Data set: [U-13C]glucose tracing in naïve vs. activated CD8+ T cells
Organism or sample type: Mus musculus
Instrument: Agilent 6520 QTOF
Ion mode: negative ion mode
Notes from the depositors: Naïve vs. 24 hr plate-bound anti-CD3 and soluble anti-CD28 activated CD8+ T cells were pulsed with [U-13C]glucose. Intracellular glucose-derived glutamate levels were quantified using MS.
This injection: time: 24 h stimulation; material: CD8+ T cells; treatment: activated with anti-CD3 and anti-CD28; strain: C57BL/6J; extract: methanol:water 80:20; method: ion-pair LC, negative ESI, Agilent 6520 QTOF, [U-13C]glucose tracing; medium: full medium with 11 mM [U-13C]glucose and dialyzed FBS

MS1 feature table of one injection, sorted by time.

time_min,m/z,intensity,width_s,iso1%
0.87,391.002,1.3e3,3,-
0.88,311.173,3.6e3,31,-
0.88,309.005,1.7e3,8,-
0.88,379.003,1.3e3,4,-
0.89,341.004,1.2e3,3,-
0.91,187.050,1.3e3,2,-
0.91,341.009,1.3e3,7,-
0.92,269.003,1.3e3,6,-
0.94,297.156,1.4e3,18,-
0.94,180.986,1.2e3,11,-
0.94,291.011,1.3e3,7,-
0.94,241.008,1.2e3,2,-
0.95,277.002,1.3e3,24,-
0.97,247.003,1.2e3,15,-
0.98,323.008,1.4e3,2,-
0.99,275.170,1.3e3,2,-
0.99,177.000,1.4e3,8,-
1.00,325.011,1.2e3,4,-
1.00,278.999,1.2e3,7,-
1.01,264.996,1.2e3,13,-
1.01,241.010,1.4e3,8,-
1.03,194.993,2.1e3,2,-
1.08,384.943,1.3e3,4,-
1.09,197.809,1.7e3,9,-
1.10,437.016,1.2e3,5,-
1.10,170.945,2.2e3,18,-
1.11,357.009,1.4e3,14,-
1.12,264.999,1.3e3,4,-
1.12,333.010,1.2e3,9,-
1.13,177.000,1.3e3,10,-
1.14,339.008,1.2e3,9,-
1.15,375.007,1.2e3,4,-
1.16,343.008,1.7e3,29,-
1.16,437.021,1.2e3,5,-
1.17,361.003,1.7e3,42,-
1.18,170.944,2.3e3,4,-
1.19,187.047,1.3e3,5,-
1.19,170.947,2.6e3,7,-
1.19,132.868,1.9e3,2,-
1.19,134.866,1.6e3,2,-
1.21,180.983,1.2e3,4,-
1.22,395.009,1.4e3,16,-
1.22,247.002,1.3e3,8,-
1.22,419.016,1.2e3,6,-
1.22,278.996,1.2e3,1,-
1.23,393.008,1.4e3,11,-
1.23,437.014,1.2e3,4,-
1.23,415.012,1.3e3,1,-
1.23,241.008,1.3e3,3,-
1.24,305.012,1.3e3,12,-
1.24,379.001,1.2e3,2,-
1.25,275.171,1.3e3,16,-
1.25,381.012,1.3e3,4,-
1.25,425.011,1.2e3,18,-
1.25,245.001,1.2e3,7,-
1.25,355.013,1.6e3,22,-
1.25,307.007,1.3e3,14,-
1.26,323.010,1.7e3,19,-
1.26,359.008,1.3e3,6,-
1.26,381.006,1.2e3,3,-
1.27,239.061,1.3e3,6,-
1.27,417.019,1.2e3,8,-
1.27,218.992,1.2e3,5,-
1.27,244.998,1.2e3,2,-
1.27,509.017,1.2e3,4,-
1.27,451.016,1.2e3,2,-
1.28,439.016,1.4e3,10,-
1.28,165.040,1.3e3,5,-
1.28,276.998,1.2e3,2,-
1.28,273.015,1.2e3,4,-
1.29,176.999,1.6e3,8,-
1.29,241.011,1.5e3,4,-
1.29,487.017,1.4e3,8,-
1.29,385.013,1.3e3,3,-
1.30,337.015,1.4e3,12,-
1.30,473.014,1.3e3,15,-
1.30,325.005,1.3e3,2,-
1.30,319.009,1.3e3,4,-
1.30,471.015,1.3e3,12,-
1.30,379.005,1.5e3,4,-
1.30,451.024,1.2e3,2,-
1.31,457.015,1.4e3,10,-
1.31,399.015,1.3e3,12,-
1.31,267.004,1.4e3,8,-
1.31,389.012,1.3e3,1,-
1.31,519.021,1.3e3,10,-
1.31,269.000,1.3e3,11,-
1.31,411.009,1.3e3,3,-
1.31,473.009,1.2e3,2,-
1.32,437.018,1.6e3,6,-
1.32,209.005,1.4e3,11,-
1.32,313.006,1.3e3,6,-
1.32,397.013,1.2e3,5,-
1.32,226.986,4.3e3,27,9
1.32,373.009,2.0e3,20,-
1.32,449.013,1.3e3,2,-
1.32,467.014,1.2e3,5,-
1.33,381.013,1.3e3,2,-
1.33,385.007,1.2e3,4,-
1.33,433.018,1.2e3,13,-
1.34,341.007,1.6e3,23,-
1.34,469.021,1.4e3,16,-
1.34,319.003,1.3e3,3,-
1.34,419.018,1.6e3,8,-
1.34,449.020,1.2e3,1,-
1.35,259.002,1.7e3,2,-
1.35,409.008,1.2e3,4,-
1.35,264.997,1.6e3,15,-
1.35,375.009,1.6e3,13,-
1.36,433.014,1.3e3,5,-
1.36,489.017,1.3e3,25,-
1.36,355.014,2.0e3,12,-
1.36,343.008,2.0e3,12,-
1.36,373.007,1.8e3,4,-
1.36,325.009,1.5e3,17,-
1.36,431.013,1.4e3,15,-
1.36,245.002,1.2e3,3,-
1.36,473.014,1.2e3,3,-
1.36,379.002,1.8e3,6,-
1.36,241.008,1.6e3,11,-
1.36,309.004,1.6e3,15,-
1.36,369.001,1.4e3,2,-
1.36,377.005,1.4e3,5,-
1.36,429.013,1.3e3,12,-
1.36,461.017,1.2e3,10,-
1.36,367.009,1.2e3,4,-
1.37,471.015,1.5e3,10,-
1.37,401.015,1.4e3,3,-
1.37,345.007,1.2e3,8,-
1.37,351.001,1.8e3,2,20
1.37,439.014,1.4e3,7,-
1.37,277.004,1.3e3,2,-
1.38,411.006,1.3e3,6,-
1.38,359.004,1.6e3,7,-
1.38,278.987,1.6e3,6,-
1.38,244.998,1.5e3,3,-
1.39,268.997,1.6e3,1,-
1.39,413.011,1.3e3,13,-
1.39,399.009,1.3e3,1,-
1.39,344.999,1.3e3,2,-
1.40,319.000,1.5e3,2,-
1.40,447.017,1.2e3,5,-
1.41,301.002,1.7e3,7,-
1.41,465.016,1.3e3,3,-
1.41,445.010,1.2e3,8,-
1.41,333.008,1.4e3,14,-
1.41,337.007,1.2e3,1,-
1.42,209.006,1.2e3,3,-
1.42,213.012,1.2e3,3,-
1.43,268.995,2.0e3,5,-
1.43,259.004,1.8e3,19,-
1.43,326.998,1.3e3,2,-
1.43,317.001,1.3e3,7,-
1.43,345.004,1.2e3,5,-
1.43,323.008,1.8e3,10,-
1.43,341.006,1.7e3,7,-
1.43,455.014,1.7e3,24,19
1.43,325.007,1.3e3,5,-
1.43,321.010,1.2e3,6,-
1.43,264.995,1.6e3,6,-
1.43,473.016,1.2e3,3,-
1.44,343.004,1.9e3,5,-
1.44,351.004,1.8e3,4,-
1.44,395.009,1.6e3,11,-
1.44,441.009,1.5e3,8,-
1.44,381.011,1.4e3,5,-
1.44,451.017,1.4e3,3,-
1.44,483.018,1.2e3,16,-
1.44,195.811,2.0e3,2,-
1.44,393.008,2.0e3,12,-
1.44,357.005,1.8e3,14,-
1.44,273.015,1.4e3,7,-
1.44,337.012,1.3e3,3,-
1.44,471.019,1.2e3,4,-
1.44,328.999,1.2e3,5,-
1.45,248.975,4.1e3,2,-
1.45,373.011,2.0e3,5,-
1.45,197.810,2.0e3,2,-
1.45,383.013,1.6e3,9,-
1.45,327.006,1.6e3,4,-
1.45,331.002,1.5e3,8,-
1.45,277.000,1.5e3,4,-
1.45,417.013,1.5e3,12,-
1.45,369.006,1.5e3,8,-
1.45,419.016,1.5e3,5,-
1.45,357.010,1.4e3,3,-
1.45,421.014,1.4e3,11,-
1.45,467.017,1.3e3,3,-
1.45,251.001,1.3e3,8,-
1.45,487.019,1.3e3,7,36
1.45,295.002,1.3e3,10,-
1.45,289.009,1.3e3,10,-
1.45,415.017,1.3e3,2,-
1.45,501.018,1.3e3,11,-
1.45,199.805,1.2e3,3,-
1.45,427.014,1.2e3,3,-
1.45,423.010,1.6e3,23,-
1.45,403.013,1.5e3,14,-
1.45,349.004,1.4e3,6,-
1.45,397.012,1.4e3,6,-
1.45,449.015,1.4e3,3,-
1.45,433.017,1.4e3,5,-
1.45,236.992,1.4e3,3,-
1.45,453.014,1.4e3,8,-
1.45,335.003,1.4e3,5,-
1.45,313.006,1.3e3,4,-
1.45,469.018,1.3e3,6,-
1.45,361.003,2.4e3,15,-
1.45,291.009,2.0e3,13,-
1.45,391.006,1.8e3,16,-
1.45,455.015,1.8e3,2,-
1.45,437.015,1.8e3,9,-
1.45,375.009,1.7e3,2,-
1.45,218.992,1.6e3,9,-
1.45,435.014,1.5e3,29,-
1.45,401.012,1.5e3,7,-
1.45,503.017,1.3e3,10,-
1.45,281.002,1.3e3,9,-
1.45,409.013,1.2e3,2,-
1.45,353.008,1.2e3,10,-
1.45,463.014,1.2e3,10,-
1.46,473.011,1.8e3,7,-
1.46,363.006,1.6e3,5,-
1.46,342.270,1.6e3,1,37
1.46,301.006,1.5e3,2,-
1.46,413.012,1.5e3,5,-
1.46,429.019,1.3e3,3,-
1.46,307.004,1.2e3,2,-
1.46,289.004,1.2e3,1,-
1.46,371.011,1.2e3,21,-
1.46,346.183,4.0e3,2,20
1.46,234.992,1.2e3,4,-
1.46,316.942,1.2e3,4,-
1.47,314.944,1.3e3,5,-
1.52,185.083,2.4e3,2,-
1.53,338.104,1.9e3,2,-
1.53,313.247,1.3e3,2,-
1.53,301.010,1.5e3,2,-
1.54,248.974,4.5e3,5,-
1.54,226.989,2.8e3,2,-
1.54,407.264,1.8e3,3,35
1.54,391.010,1.7e3,2,-
1.54,349.003,1.4e3,2,-
1.55,383.012,1.6e3,4,-
1.55,319.001,1.5e3,3,-
1.55,497.020,1.3e3,3,-
1.55,287.001,1.2e3,2,-
1.55,136.863,3.0e3,2,-
1.55,337.010,1.7e3,3,-
1.55,369.007,1.5e3,4,-
1.55,321.012,1.3e3,2,-
1.55,493.020,1.2e3,4,-
1.55,367.011,1.2e3,3,-
1.56,377.009,1.5e3,3,-
1.56,345.007,1.5e3,3,-
1.56,479.018,1.3e3,2,-
1.56,449.016,1.7e3,6,-
1.56,330.999,1.6e3,3,-
1.56,477.019,1.3e3,5,-
1.56,403.016,1.2e3,2,-
1.56,457.015,2.0e3,12,-
1.56,421.014,1.8e3,3,-
1.56,433.013,1.6e3,3,-
1.56,385.009,1.5e3,4,-
1.56,305.014,1.4e3,4,-
1.56,349.010,1.3e3,3,-
1.56,569.027,1.2e3,11,-
1.57,321.007,1.7e3,3,21
1.57,537.021,1.4e3,8,-
1.57,234.998,1.2e3,2,-
1.57,401.016,1.8e3,5,-
1.57,197.809,1.5e3,5,-
1.57,507.018,1.4e3,7,-
1.57,497.024,1.2e3,3,-
1.57,263.002,1.2e3,3,-
1.57,553.023,1.2e3,6,-
1.57,547.028,1.2e3,13,-
1.58,226.988,3.7e3,5,-
1.58,379.001,2.4e3,5,-
1.58,301.005,1.9e3,5,-
1.58,337.013,1.9e3,3,-
1.58,409.005,1.6e3,4,-
1.58,317.001,1.6e3,5,-
1.58,273.015,1.5e3,4,-
1.58,531.016,1.5e3,4,-
1.58,517.022,1.4e3,12,-
1.58,138.020,1.9e3,2,-
1.58,481.019,1.3e3,1,-
1.58,393.006,2.7e3,11,13
1.58,319.005,2.0e3,2,-
1.58,441.009,1.9e3,8,-
1.58,473.012,1.8e3,8,-
1.58,195.000,1.3e3,4,-
1.59,277.148,4.1e3,2,24
1.59,264.997,2.9e3,6,-
1.59,411.007,1.9e3,11,-
1.59,471.016,1.7e3,6,-
1.59,345.003,1.5e3,4,-
1.59,349.006,1.5e3,2,-
1.59,268.999,2.0e3,7,-
1.60,425.007,1.7e3,4,-
1.60,280.998,1.6e3,1,-
1.60,563.026,1.2e3,7,-
1.60,389.009,1.8e3,7,-
1.60,485.015,1.6e3,8,-
1.60,523.016,1.3e3,4,-
1.60,411.010,1.8e3,8,-
1.60,231.003,1.3e3,5,-
1.61,328.999,1.8e3,3,-
1.61,397.009,1.7e3,7,-
1.61,489.017,1.6e3,12,22
1.61,295.005,1.6e3,7,-
1.61,505.017,1.6e3,7,-
1.61,253.148,2.9e3,2,-
1.61,413.012,1.8e3,12,-
1.61,515.022,1.5e3,7,-
1.61,443.015,1.4e3,6,-
1.62,433.017,2.0e3,10,-
1.62,287.002,1.9e3,3,-
1.62,467.017,1.8e3,9,-
1.62,499.021,1.5e3,13,-
1.62,513.024,1.4e3,9,-
1.62,267.002,1.2e3,5,-
1.62,395.010,1.9e3,16,21
1.62,447.020,1.7e3,5,-
1.62,481.014,1.6e3,3,-
1.62,347.002,1.5e3,7,-
1.62,455.015,2.5e3,17,18
1.62,435.016,2.2e3,16,-
1.62,417.017,2.1e3,10,-
1.62,431.014,2.0e3,10,-
1.62,363.010,2.0e3,13,-
1.62,117.019,1.6e3,2,-
1.62,236.996,1.5e3,6,-
1.62,463.023,1.4e3,4,-
1.62,481.021,1.4e3,3,-
1.63,355.015,3.6e3,12,-
1.63,361.002,3.4e3,11,-
1.63,343.006,3.3e3,12,-
1.63,419.019,2.3e3,18,-
1.63,278.992,2.2e3,6,-
1.63,383.017,2.1e3,10,22
1.63,333.012,1.8e3,8,-
1.63,305.010,1.7e3,5,-
1.63,303.008,1.7e3,3,-
1.63,519.022,1.6e3,8,-
1.63,345.011,1.6e3,5,-
1.63,245.000,1.6e3,7,-
1.63,475.014,1.6e3,9,-
1.63,331.005,1.5e3,9,-
1.63,479.024,1.5e3,15,-
1.63,223.013,1.5e3,3,-
1.63,531.021,1.5e3,10,-
1.63,429.016,1.5e3,1,-
1.63,477.021,1.4e3,8,-
1.63,373.010,3.7e3,9,15
1.63,391.006,2.6e3,7,-
1.63,423.009,2.6e3,9,-
1.63,387.022,2.3e3,3,-
1.63,351.008,2.3e3,8,17
1.63,247.002,1.9e3,11,-
1.63,317.003,1.8e3,7,-
1.63,445.016,1.6e3,13,-
1.63,549.022,1.4e3,7,-
1.63,521.018,1.4e3,13,-
1.63,459.015,1.4e3,9,-
1.63,228.999,1.4e3,10,-
1.63,285.003,1.3e3,6,-
1.63,515.030,1.3e3,3,-
1.63,497.030,1.3e3,6,-
1.63,271.011,1.3e3,3,-
1.63,283.007,1.3e3,3,-
1.64,379.004,2.6e3,7,-
1.64,277.001,2.0e3,7,-
1.64,345.005,1.8e3,2,-
1.64,299.005,1.7e3,8,-
1.64,367.009,1.7e3,6,-
1.64,281.003,1.5e3,7,-
1.64,177.000,1.5e3,4,-
1.64,551.027,1.4e3,16,-
1.64,239.004,1.3e3,5,-
1.64,493.020,1.3e3,3,-
1.64,293.002,1.3e3,4,-
1.64,377.009,2.9e3,7,-
1.64,387.018,2.4e3,12,-
1.64,241.008,2.2e3,7,-
1.64,327.002,2.1e3,4,-
1.64,407.011,1.9e3,11,-
1.64,256.998,1.6e3,3,-
1.64,501.025,1.6e3,11,-
1.64,253.001,1.2e3,5,-
1.64,381.008,1.9e3,8,-
1.64,218.998,1.5e3,4,-
1.64,311.005,1.4e3,8,-
1.64,447.023,1.3e3,5,-
1.64,529.026,1.3e3,6,-
1.65,257.004,2.0e3,2,-
1.65,399.014,1.9e3,9,-
1.65,427.016,1.6e3,8,-
1.65,301.011,2.1e3,3,-
